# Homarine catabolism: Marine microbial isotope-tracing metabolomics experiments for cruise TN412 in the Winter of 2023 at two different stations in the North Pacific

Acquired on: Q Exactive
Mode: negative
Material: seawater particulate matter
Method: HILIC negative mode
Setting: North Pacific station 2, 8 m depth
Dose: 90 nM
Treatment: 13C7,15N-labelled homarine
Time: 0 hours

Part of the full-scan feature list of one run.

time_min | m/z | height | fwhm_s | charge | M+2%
12.04 | 187.062 | 1.4e5 | 20 | - | -
12.04 | 114.019 | 7.9e4 | 31 | - | -
12.04 | 201.078 | 7.9e4 | 21 | - | -
12.04 | 108.039 | 7.2e4 | 21 | - | -
12.06 | 61.017 | 2.9e5 | 13 | - | -
12.06 | 140.965 | 1.5e5 | 159 | - | -
12.07 | 155.035 | 5.7e4 | 17 | - | -
12.07 | 84.044 | 5.0e4 | 36 | - | -
12.09 | 131.045 | 7.5e4 | 12 | - | -
12.10 | 121.028 | 3.9e5 | 8 | - | -
12.12 | 160.051 | 1.2e5 | 19 | - | -
12.12 | 174.067 | 7.6e4 | 15 | - | -
12.14 | 105.045 | 5.2e5 | 49 | - | -
12.14 | 120.019 | 9.8e4 | 17 | - | -
12.14 | 198.956 | 7.5e4 | 23 | - | -
12.14 | 151.039 | 4.8e4 | 50 | - | -
12.14 | 199.073 | 4.7e4 | 34 | - | -
12.15 | 190.974 | 2.2e5 | 76 | - | -
12.17 | 156.000 | 5.2e4 | 9 | - | -
12.20 | 121.051 | 4.7e5 | 20 | - | -
12.20 | 61.037 | 5.1e4 | 6 | - | -
12.21 | 130.040 | 4.7e5 | 55 | - | -
12.21 | 121.028 | 4.2e5 | 11 | - | -
12.21 | 146.071 | 1.8e5 | 25 | - | -
12.21 | 341.109 | 1.7e5 | 11 | - | -
12.21 | 216.089 | 1.1e5 | 34 | - | -
12.21 | 196.062 | 6.4e4 | 42 | - | -
12.21 | 228.089 | 6.2e4 | 35 | - | -
12.21 | 199.062 | 5.5e4 | 9 | - | -
12.21 | 238.949 | 4.7e4 | 34 | - | -
12.21 | 119.035 | 4.6e4 | 37 | - | -
12.23 | 166.022 | 8.6e4 | 15 | - | -
12.24 | 143.107 | 1.1e5 | 178 | - | -
12.27 | 76.003 | 6.6e4 | 37 | - | -
12.27 | 117.045 | 5.7e4 | 86 | - | -
12.29 | 346.056 | 1.4e5 | 10 | - | -
12.31 | 256.947 | 7.2e4 | 28 | - | -
12.32 | 214.080 | 1.5e5 | 89 | - | -
12.32 | 61.027 | 6.8e4 | 39 | - | -
12.35 | 76.969 | 3.6e5 | 65 | - | -
12.35 | 135.067 | 9.1e4 | 27 | - | -
12.37 | 61.003 | 7.3e4 | 6 | - | -
12.37 | 214.933 | 5.2e4 | 46 | - | -
12.38 | 76.987 | 2.2e5 | 5 | - | -
12.38 | 203.093 | 6.2e4 | 10 | - | -
12.38 | 72.008 | 5.9e4 | 110 | - | -
12.38 | 122.071 | 5.7e4 | 26 | - | -
12.38 | 148.062 | 5.3e4 | 35 | - | -
12.40 | 141.001 | 8.2e4 | 59 | - | -
12.41 | 104.034 | 7.2e4 | 10 | - | -
12.43 | 160.051 | 1.4e5 | 22 | - | -
12.43 | 172.062 | 1.4e5 | 14 | - | -
12.43 | 198.078 | 1.3e5 | 12 | - | -
12.43 | 89.013 | 1.3e5 | 19 | - | -
12.43 | 133.040 | 1.2e5 | 34 | - | -
12.43 | 176.057 | 5.3e4 | 12 | - | -
12.43 | 222.929 | 4.9e4 | 46 | - | -
12.43 | 158.035 | 4.8e4 | 39 | - | -
12.43 | 243.100 | 4.4e4 | 23 | - | -
12.44 | 177.078 | 1.5e5 | 17 | - | -
12.44 | 173.083 | 1.3e5 | 35 | - | -
12.44 | 190.073 | 1.1e5 | 35 | - | -
12.44 | 225.089 | 9.1e4 | 30 | - | -
12.44 | 158.046 | 8.2e4 | 10 | - | -
12.44 | 61.027 | 7.0e4 | 30 | - | -
12.44 | 115.029 | 6.4e4 | 44 | - | -
12.44 | 188.094 | 5.1e4 | 62 | - | -
12.46 | 283.264 | 9.8e4 | 119 | - | -
12.49 | 74.024 | 2.6e5 | 17 | - | -
12.49 | 101.060 | 1.3e5 | 75 | - | -
12.52 | 214.048 | 1.7e5 | 11 | - | -
12.54 | 188.057 | 7.7e4 | 13 | - | -
12.55 | 61.115 | 1.7e5 | 19 | - | -
12.55 | 214.081 | 1.1e5 | 12 | - | -
12.55 | 211.911 | 5.6e4 | 14 | - | -
12.55 | 230.105 | 5.2e4 | 18 | - | -
12.57 | 110.024 | 5.6e4 | 65 | - | -
12.60 | 61.017 | 1.6e5 | 9 | - | -
12.60 | 272.054 | 4.5e4 | 9 | - | -
12.61 | 244.016 | 1.2e5 | 12 | - | -
12.61 | 246.014 | 4.6e4 | 11 | - | -
12.63 | 151.062 | 1.2e5 | 9 | - | -
12.63 | 210.078 | 7.3e4 | 13 | - | -
12.63 | 255.100 | 5.2e4 | 9 | - | -
12.63 | 158.035 | 4.9e4 | 8 | - | -
12.63 | 170.996 | 4.4e4 | 12 | - | -
12.64 | 202.003 | 1.4e5 | 10 | - | -
12.64 | 133.059 | 8.8e4 | 58 | - | -
12.64 | 191.093 | 8.6e4 | 8 | - | -
12.64 | 92.032 | 7.8e4 | 23 | - | -
12.64 | 112.039 | 5.3e4 | 40 | - | -
12.64 | 143.035 | 5.0e4 | 18 | - | -
12.64 | 176.082 | 4.7e4 | 27 | - | -
12.64 | 200.057 | 4.6e4 | 30 | - | -
12.66 | 135.055 | 1.0e5 | 28 | - | -
12.66 | 61.003 | 5.8e4 | 6 | - | -
12.67 | 186.025 | 4.0e5 | 10 | - | -
12.67 | 147.042 | 1.2e5 | 8 | - | -
12.69 | 93.033 | 1.7e5 | 135 | - | -
12.69 | 168.027 | 1.4e5 | 10 | - | -
12.69 | 259.994 | 7.7e4 | 12 | - | -
12.69 | 226.018 | 7.6e4 | 6 | - | -
12.69 | 188.023 | 7.0e4 | 12 | - | -
12.69 | 284.009 | 5.6e4 | 10 | - | -
12.71 | 302.007 | 5.4e4 | 9 | - | -
12.72 | 249.970 | 7.0e4 | 79 | - | -
12.72 | 194.996 | 5.6e4 | 14 | - | -
12.74 | 116.927 | 3.6e5 | 106 | - | -
12.74 | 181.014 | 6.6e4 | 18 | - | -
12.74 | 169.051 | 5.3e4 | 42 | - | -
12.75 | 61.017 | 2.9e5 | 8 | - | -
12.75 | 151.039 | 4.9e4 | 10 | - | -
12.80 | 164.046 | 8.5e4 | 12 | - | -
12.80 | 104.024 | 8.2e4 | 5 | - | -
12.80 | 158.072 | 5.6e4 | 14 | - | -
12.80 | 159.030 | 5.2e4 | 62 | - | -
12.81 | 117.928 | 5.9e4 | 47 | - | -
12.81 | 122.071 | 4.8e4 | 34 | - | -
12.83 | 339.024 | 8.9e4 | 7 | - | -
12.83 | 61.036 | 7.5e4 | 14 | - | -
12.83 | 78.958 | 5.3e4 | 15 | - | -
12.84 | 107.037 | 5.6e4 | 11 | - | -
12.87 | 147.055 | 4.9e4 | 23 | - | -
12.89 | 61.003 | 9.7e4 | 9 | - | -
12.90 | 172.009 | 9.1e4 | 7 | - | -
12.90 | 88.039 | 7.6e4 | 8 | - | -
12.92 | 132.029 | 4.5e5 | 9 | 1 | -
12.94 | 76.003 | 7.0e4 | 34 | - | -
12.95 | 122.035 | 3.8e5 | 70 | - | -
12.95 | 130.040 | 3.5e5 | 13 | - | -
12.95 | 76.987 | 1.4e5 | 26 | - | -
12.95 | 110.024 | 5.2e4 | 13 | - | -
12.97 | 137.035 | 1.0e5 | 17 | - | -
12.97 | 119.024 | 9.8e4 | 16 | - | -
12.97 | 156.000 | 5.7e4 | 14 | - | -
12.97 | 148.062 | 4.4e4 | 12 | - | -
12.98 | 132.019 | 4.7e4 | 31 | - | -
13.00 | 180.957 | 5.5e4 | 13 | - | -
13.04 | 84.027 | 5.4e4 | 17 | - | -
13.07 | 142.040 | 7.5e4 | 14 | - | -
13.07 | 158.035 | 4.6e4 | 30 | - | -
13.09 | 184.062 | 7.1e4 | 18 | - | -
13.09 | 204.089 | 5.9e4 | 119 | - | -
13.09 | 107.037 | 5.4e4 | 15 | - | -
13.11 | 82.029 | 4.6e5 | 97 | - | -
13.11 | 97.040 | 1.3e5 | 24 | - | -
13.11 | 61.036 | 7.0e4 | 30 | - | -
13.11 | 229.084 | 4.8e4 | 6 | - | -
13.11 | 61.037 | 4.4e4 | 4 | - | -
13.14 | 61.017 | 3.3e5 | 13 | - | -
13.14 | 211.912 | 6.0e4 | 8 | - | -
13.15 | 61.017 | 4.3e5 | 5 | - | -
13.15 | 146.054 | 5.3e4 | 28 | - | -
13.17 | 171.006 | 1.2e5 | 11 | - | -
13.17 | 415.146 | 5.8e4 | 11 | - | -
13.17 | 151.039 | 4.5e4 | 51 | - | -
13.18 | 169.051 | 5.7e4 | 18 | - | -
13.18 | 196.062 | 5.4e4 | 20 | - | -
13.21 | 117.928 | 4.6e4 | 115 | - | -
13.23 | 207.953 | 5.4e4 | 53 | - | -
13.23 | 156.000 | 5.3e4 | 7 | - | -
13.26 | 76.990 | 4.2e5 | 166 | - | -
13.26 | 188.954 | 5.5e4 | 34 | - | -
13.28 | 147.029 | 1.9e5 | 13 | - | -
13.31 | 165.019 | 6.1e4 | 18 | - | -
13.40 | 61.027 | 6.0e4 | 18 | - | -
13.40 | 323.029 | 5.8e4 | 10 | - | -
13.41 | 61.001 | 3.1e5 | 7 | - | -
13.41 | 149.962 | 5.7e4 | 139 | - | -
13.43 | 66.008 | 3.7e5 | 6 | - | -
13.43 | 86.024 | 2.0e5 | 15 | - | -
13.43 | 144.056 | 1.9e5 | 15 | - | -
13.43 | 69.008 | 1.7e5 | 6 | - | -
13.43 | 134.071 | 1.5e5 | 6 | - | -
13.43 | 161.046 | 1.3e5 | 7 | - | -
13.43 | 202.073 | 1.2e5 | 10 | - | -
13.43 | 200.094 | 9.5e4 | 12 | - | -
13.43 | 135.030 | 9.2e4 | 12 | - | -
13.43 | 104.024 | 8.3e4 | 7 | - | -
13.43 | 174.078 | 7.8e4 | 5 | - | -
13.43 | 137.046 | 6.8e4 | 13 | - | -
13.43 | 143.035 | 6.6e4 | 13 | - | -
13.43 | 76.003 | 5.7e4 | 6 | - | -
13.43 | 179.057 | 5.2e4 | 19 | - | -
13.43 | 169.051 | 5.0e4 | 13 | - | -
13.43 | 84.027 | 4.4e4 | 23 | - | -
13.45 | 61.017 | 3.4e5 | 4 | - | -
13.45 | 193.073 | 5.6e4 | 6 | - | -
13.46 | 172.976 | 1.2e5 | 129 | - | -
13.48 | 119.024 | 1.1e5 | 16 | - | -
13.48 | 201.078 | 9.9e4 | 12 | - | -
13.49 | 61.027 | 7.1e4 | 7 | - | -
13.52 | 213.074 | 1.6e5 | 9 | - | -
13.52 | 145.013 | 9.9e4 | 9 | - | -
13.57 | 177.040 | 6.2e4 | 12 | - | -
13.63 | 61.006 | 5.5e4 | 9 | - | -
13.65 | 215.009 | 4.4e4 | 87 | - | -
13.69 | 213.074 | 1.3e5 | 6 | - | -
13.69 | 156.056 | 7.6e4 | 6 | - | -
13.69 | 230.105 | 5.4e4 | 9 | - | -
